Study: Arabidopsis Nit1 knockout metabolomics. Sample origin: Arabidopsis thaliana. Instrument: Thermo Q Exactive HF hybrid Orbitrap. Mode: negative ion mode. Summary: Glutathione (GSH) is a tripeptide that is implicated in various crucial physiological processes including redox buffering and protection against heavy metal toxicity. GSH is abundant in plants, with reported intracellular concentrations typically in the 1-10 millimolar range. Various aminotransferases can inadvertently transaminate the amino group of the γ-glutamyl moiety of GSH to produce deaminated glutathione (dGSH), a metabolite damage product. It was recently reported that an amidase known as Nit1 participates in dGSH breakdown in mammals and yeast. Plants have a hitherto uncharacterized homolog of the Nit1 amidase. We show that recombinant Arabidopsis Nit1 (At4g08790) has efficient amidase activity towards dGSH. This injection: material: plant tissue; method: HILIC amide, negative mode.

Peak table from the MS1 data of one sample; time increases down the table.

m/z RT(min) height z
255.822 1.83 6.1e5 -
257.819 1.83 6.1e5 -
142.998 1.83 6.0e5 -
208.985 1.83 5.8e5 -
111.008 1.83 5.7e5 1
141.018 1.83 4.3e5 1
127.003 1.83 4.0e5 1
241.072 1.83 2.5e5 1
159.029 1.85 1.3e6 1
99.008 1.86 6.2e5 -
241.012 1.87 2.4e5 1
89.023 1.88 3.2e5 -
129.018 1.89 3.5e6 -
175.024 1.89 1.9e6 1
161.045 1.89 7.5e5 -
160.841 1.89 6.7e5 -
165.018 1.89 5.9e5 1
345.047 1.89 3.0e5 1
166.050 1.89 2.7e5 1
551.178 1.89 2.7e5 1
91.002 1.89 1.7e6 -
110.975 1.89 1.4e6 -
162.838 1.89 6.2e5 -
183.006 1.91 3.0e6 1
193.035 1.92 3.0e6 1
147.029 1.92 2.9e6 1
299.090 1.92 3.9e5 1
132.867 1.93 1.4e6 -
187.860 1.93 8.5e5 -
415.198 1.93 7.7e5 1
189.857 1.93 5.7e5 -
134.893 1.93 3.0e5 -
146.965 1.94 3.2e6 -
309.119 1.94 2.1e6 1
214.880 1.94 1.8e6 1
162.939 1.94 1.3e6 -
236.005 1.94 5.6e5 1
432.188 1.95 4.7e5 1
168.886 1.95 2.4e5 -
132.867 1.96 9.7e5 -
161.913 1.96 5.4e5 -
326.109 1.97 2.1e6 1
91.002 1.97 1.7e6 -
210.025 1.98 1.4e6 1
100.932 1.98 1.0e6 -
221.874 1.98 4.0e5 -
223.872 1.98 2.8e5 -
364.115 1.99 2.8e6 1
301.119 1.99 1.3e6 1
294.047 1.99 7.8e5 1
248.922 1.99 4.8e5 1
134.894 1.99 4.1e5 -
355.045 1.99 3.0e5 -
425.069 1.99 2.4e5 1
852.259 1.99 1.2e6 -
460.074 1.99 2.4e5 -
853.262 2.03 6.6e5 -
464.149 2.03 5.0e5 -
254.015 2.03 4.8e5 -
101.023 2.04 3.3e5 -
463.146 2.05 2.5e6 -
360.094 2.05 8.7e5 1
145.050 2.05 5.3e5 -
61.985 2.07 3.3e6 -
61.995 2.07 3.1e6 -
151.006 2.08 3.4e5 -
415.198 2.08 2.8e5 -
250.892 2.09 1.0e6 -
242.899 2.09 3.0e5 -
248.894 2.10 2.5e6 -
369.094 2.10 2.7e5 -
191.019 2.10 2.5e5 -
448.110 2.10 3.5e5 -
299.892 2.10 2.6e5 -
163.881 2.11 3.2e5 -
430.172 2.13 1.3e6 1
446.167 2.13 3.5e5 -
398.109 2.13 2.7e5 -
61.395 2.14 7.9e5 -
446.131 2.14 2.8e5 -
239.092 2.14 3.0e5 -
62.984 2.15 3.0e6 -
103.919 2.15 3.8e5 -
247.892 2.15 2.6e5 -
62.588 2.17 6.2e5 -
431.192 2.18 2.3e6 -
329.088 2.18 5.0e5 -
112.045 2.19 7.5e5 -
112.048 2.19 4.0e5 -
61.395 2.20 8.4e5 -
147.029 2.21 1.5e6 -
433.191 2.21 1.1e6 -
587.247 2.21 3.2e5 -
159.886 2.22 2.1e6 -
161.884 2.22 1.2e6 -
359.078 2.22 9.2e5 -
89.023 2.22 5.6e5 -
188.903 2.23 1.5e6 -
132.867 2.23 3.9e5 -
61.396 2.24 7.1e5 -
61.580 2.24 4.4e5 -
155.873 2.24 3.7e5 -
174.040 2.25 2.5e6 -
420.152 2.25 2.5e6 1
84.008 2.25 7.3e5 -
410.167 2.25 5.3e5 -
61.581 2.26 7.8e5 -
62.397 2.27 7.2e5 -
61.397 2.28 1.1e6 -
62.585 2.28 1.0e6 -
87.007 2.28 1.0e6 -
237.036 2.33 1.5e6 -
326.109 2.33 7.5e5 -
448.110 2.34 1.6e6 -
116.927 2.34 4.4e5 -
61.399 2.35 8.3e5 -
200.020 2.36 5.7e5 -
293.167 2.38 7.0e5 -
254.015 2.39 5.4e5 -
407.058 2.39 3.8e5 -
164.937 2.39 2.4e5 -
265.912 2.40 1.3e6 -
182.045 2.40 1.2e6 -
61.400 2.40 8.9e5 -
424.137 2.40 6.8e5 -
446.167 2.41 8.6e5 -
61.726 2.41 6.6e5 -
110.975 2.41 5.5e5 -
116.927 2.42 5.6e5 -
406.099 2.42 5.5e5 -
242.899 2.42 4.1e5 -
61.997 2.44 2.0e6 -
481.139 2.47 9.6e5 -
286.897 2.47 5.7e5 -
432.155 2.47 4.2e5 -
62.250 2.49 6.6e5 -
62.583 2.49 7.0e5 -
175.024 2.50 1.3e6 -
162.913 2.50 8.8e5 -
433.191 2.50 2.4e5 -
61.580 2.52 9.8e5 -
62.398 2.52 9.5e5 -
62.587 2.54 1.6e6 -
61.395 2.55 1.5e6 -
346.078 2.56 2.3e6 -
304.079 2.56 1.9e6 -
241.911 2.56 1.6e6 -
415.100 2.56 1.1e6 -
336.057 2.56 1.0e6 -
62.588 2.57 1.5e6 -
247.892 2.57 6.0e5 -
164.937 2.57 3.0e5 -
60.474 2.58 2.5e5 -
195.052 2.60 1.6e6 -
432.187 2.63 1.6e6 -
420.152 2.65 8.1e5 -
263.016 2.66 1.6e6 -
303.887 2.66 1.1e6 -
173.008 2.66 3.1e5 -
131.034 2.66 2.6e5 -
362.073 2.67 2.4e6 -
446.167 2.67 1.1e6 -
197.906 2.67 5.6e5 -
149.912 2.67 3.2e5 -
254.015 2.67 3.0e5 -
146.968 2.67 2.5e5 -
61.580 2.69 1.2e6 -
62.397 2.69 1.4e6 -
61.397 2.70 1.8e6 -
265.912 2.70 9.2e5 -
91.002 2.70 7.4e5 -
61.581 2.71 1.3e6 -
159.918 2.71 2.6e5 -
103.919 2.71 8.9e5 -
286.897 2.72 2.6e5 -
61.398 2.73 1.3e6 -
62.251 2.74 4.4e5 -
61.725 2.75 4.0e5 -
396.105 2.77 1.1e6 -
282.902 2.77 7.4e5 -
286.897 2.79 6.0e5 -
254.015 2.79 3.2e5 -
240.902 2.80 1.8e6 -
324.058 2.80 1.5e6 -
62.586 2.80 1.3e6 -
265.912 2.80 1.2e6 -
103.919 2.80 1.1e6 -
188.903 2.80 9.1e5 -
241.911 2.80 2.4e6 -
149.912 2.80 6.5e5 -
426.072 2.80 6.3e5 -
415.049 2.81 2.6e6 -
128.034 2.81 2.6e6 -
336.057 2.82 6.6e5 -
115.920 2.82 3.5e5 -
247.892 2.82 2.9e5 -
352.053 2.83 5.6e5 -
193.910 2.85 3.1e5 -
62.587 2.87 2.0e6 -
217.035 2.87 6.4e5 -
385.114 2.93 3.1e6 -
112.027 2.93 1.7e6 -
345.046 2.93 1.4e6 -
112.030 2.93 8.5e5 -
61.395 2.94 2.0e6 -
448.284 2.96 6.0e5 -
386.118 2.96 3.6e5 -
450.198 2.96 3.6e6 1
408.042 2.97 6.8e5 -
116.927 2.98 3.8e5 -
63.992 2.98 4.0e5 -
197.906 3.01 7.6e5 -
242.899 3.01 6.3e5 -
269.907 3.02 2.8e6 -
265.912 3.02 1.3e6 -
263.016 3.02 9.9e5 -
290.063 3.02 9.4e5 -
582.184 3.02 8.3e5 -
62.588 3.03 2.2e6 -
61.395 3.03 2.1e6 -
62.587 3.04 2.0e6 -
62.399 3.06 6.0e5 -
287.041 3.06 3.6e5 -
159.029 3.06 2.7e5 -
112.046 3.07 3.0e5 -
228.084 3.11 7.8e5 -
61.395 3.11 2.1e6 -
247.892 3.11 6.5e5 -
197.906 3.11 6.3e5 -
240.036 3.14 1.6e6 -
211.024 3.17 2.5e6 -
464.177 3.17 6.4e5 -
203.019 3.17 6.1e5 -
241.892 3.18 3.9e5 -
62.399 3.19 7.0e5 -
415.049 3.21 1.6e6 -
269.907 3.22 2.3e6 -
164.937 3.22 7.9e5 -
100.932 3.22 6.9e5 -
61.590 3.22 3.3e5 -
247.892 3.23 3.7e5 -
62.388 3.23 3.2e5 -
213.916 3.25 2.0e6 -
115.002 3.25 3.1e5 -
303.887 3.26 1.3e6 -
193.910 3.26 6.0e5 -
450.199 3.27 2.5e6 -
269.907 3.27 1.6e6 -
242.899 3.27 3.1e5 -
162.913 3.28 7.6e5 -
254.015 3.28 6.2e5 -
91.002 3.28 3.1e5 -
62.588 3.29 2.0e6 -
63.992 3.31 4.0e5 -
61.395 3.31 2.2e6 -
334.011 3.31 8.0e5 -
408.042 3.36 8.4e5 -
416.084 3.37 3.1e6 -
213.916 3.37 2.4e6 -
240.902 3.37 2.1e6 -
239.903 3.37 1.5e6 -
269.907 3.37 1.4e6 -
186.905 3.37 1.4e6 -
345.046 3.37 1.2e6 -
61.395 3.38 2.3e6 -
247.892 3.38 3.4e5 -
450.115 3.40 3.0e6 1
103.919 3.40 1.9e6 -
451.071 3.40 1.1e6 -
112.027 3.40 7.7e5 -
62.388 3.40 5.9e5 -
112.029 3.40 4.0e5 -
417.087 3.41 4.0e5 -
385.114 3.42 1.4e6 -
197.906 3.42 9.3e5 -
353.085 3.42 2.8e5 -
149.912 3.43 6.6e5 -
124.983 3.45 3.0e6 -
162.913 3.45 1.0e6 -
116.927 3.45 1.0e6 -
282.902 3.45 9.6e5 -
188.903 3.45 7.4e5 -
61.395 3.46 2.3e6 -
62.587 3.46 2.3e6 -
247.947 3.47 3.6e6 -
62.399 3.47 5.6e5 -
164.937 3.47 3.4e5 -
303.887 3.48 1.4e6 -
61.590 3.48 3.3e5 -
289.020 3.49 1.2e6 -
291.089 3.49 1.0e6 -
305.070 3.50 2.9e6 -
154.014 3.50 2.9e6 -
309.101 3.50 2.5e6 -
315.072 3.50 1.9e6 -
252.088 3.50 1.3e6 -
295.086 3.50 1.3e6 -
281.070 3.50 1.1e6 -
238.072 3.50 9.5e5 -
159.886 3.50 3.0e5 -
335.115 3.50 2.7e5 -
100.932 3.50 1.4e6 -
100.003 3.50 1.3e6 -
815.500 3.50 1.2e6 -
200.020 3.50 1.0e6 -
247.892 3.50 4.7e5 -
115.002 3.51 1.2e6 -
134.894 3.51 1.2e6 -
450.200 3.51 1.1e6 1
168.886 3.51 3.5e5 -
105.018 3.51 3.2e5 -
133.066 3.51 2.8e5 -
353.084 3.51 2.8e5 -
385.114 3.52 3.2e6 -
431.192 3.52 3.0e6 -
214.880 3.52 2.9e6 -
263.016 3.52 1.5e6 -
216.876 3.52 8.7e5 -
224.827 3.52 7.6e5 -
222.830 3.52 7.3e5 -
218.103 3.52 6.7e5 -
248.922 3.52 6.2e5 -
425.069 3.52 5.9e5 -
397.146 3.52 5.8e5 -
144.922 3.52 4.9e5 -
136.891 3.52 2.9e5 -
422.131 3.52 2.6e5 -
223.061 3.52 2.6e5 -
362.073 3.52 2.6e5 -
87.007 3.52 2.4e5 -
100.932 3.53 1.8e6 -
91.002 3.53 1.7e6 -
464.177 3.53 5.5e5 1
115.920 3.53 4.7e5 -
287.041 3.53 4.7e5 -
743.488 3.53 3.5e5 -
295.103 3.53 2.5e5 -
146.965 3.53 1.5e6 -
132.867 3.53 8.8e5 -
89.023 3.53 6.7e5 -
153.868 3.55 3.5e5 -
91.002 3.57 1.8e6 -
133.050 3.60 3.5e5 -
197.807 3.61 2.7e6 -
195.810 3.61 2.1e6 1
146.965 3.61 1.5e6 -
199.804 3.61 1.3e6 -
175.024 3.61 7.5e5 1
421.164 3.61 5.7e5 1
741.473 3.61 4.8e5 1
161.081 3.61 4.5e5 -
101.023 3.61 3.9e5 -
636.134 3.61 2.9e5 1
322.093 3.62 2.0e6 1
385.090 3.62 1.0e6 1
113.023 3.62 3.0e5 -
149.045 3.62 4.7e5 -
131.034 3.62 2.4e5 -
134.894 3.64 3.5e5 -
221.045 3.66 1.9e6 1
152.034 3.66 4.8e5 -
91.002 3.67 1.8e6 -
433.208 3.68 1.0e6 -
115.920 3.69 3.9e5 -
203.997 3.69 3.7e5 -
399.093 3.72 1.9e6 1
122.975 3.72 9.3e5 -
132.867 3.72 7.9e5 -
115.003 3.72 6.4e5 -
191.034 3.72 4.0e5 1
389.065 3.72 3.3e5 1
417.087 3.72 3.1e5 -
111.008 3.72 2.6e5 -
100.003 3.73 1.8e6 -
99.008 3.73 5.2e5 -
219.044 3.75 3.4e6 1
280.046 3.75 1.2e6 -
192.033 3.75 6.0e5 -
108.975 3.77 7.3e5 -
115.920 3.77 3.8e5 -
91.002 3.78 1.8e6 -
128.009 3.78 1.6e6 1
405.140 3.78 4.6e5 1
461.076 3.78 2.6e5 -
493.103 3.78 3.1e5 1
61.978 3.79 3.0e5 -
128.009 3.81 1.4e6 -
115.920 3.81 4.0e5 -
100.003 3.83 1.7e6 -
344.099 3.83 1.2e6 1
142.998 3.83 1.1e6 -
236.951 3.83 7.3e5 -
132.867 3.83 6.9e5 -
299.008 3.83 6.4e5 1
99.008 3.83 6.3e5 -
191.958 3.83 6.0e5 -
224.056 3.83 3.5e5 -
111.008 3.83 3.0e5 -
308.008 3.83 2.4e5 -
493.175 3.84 2.8e6 1
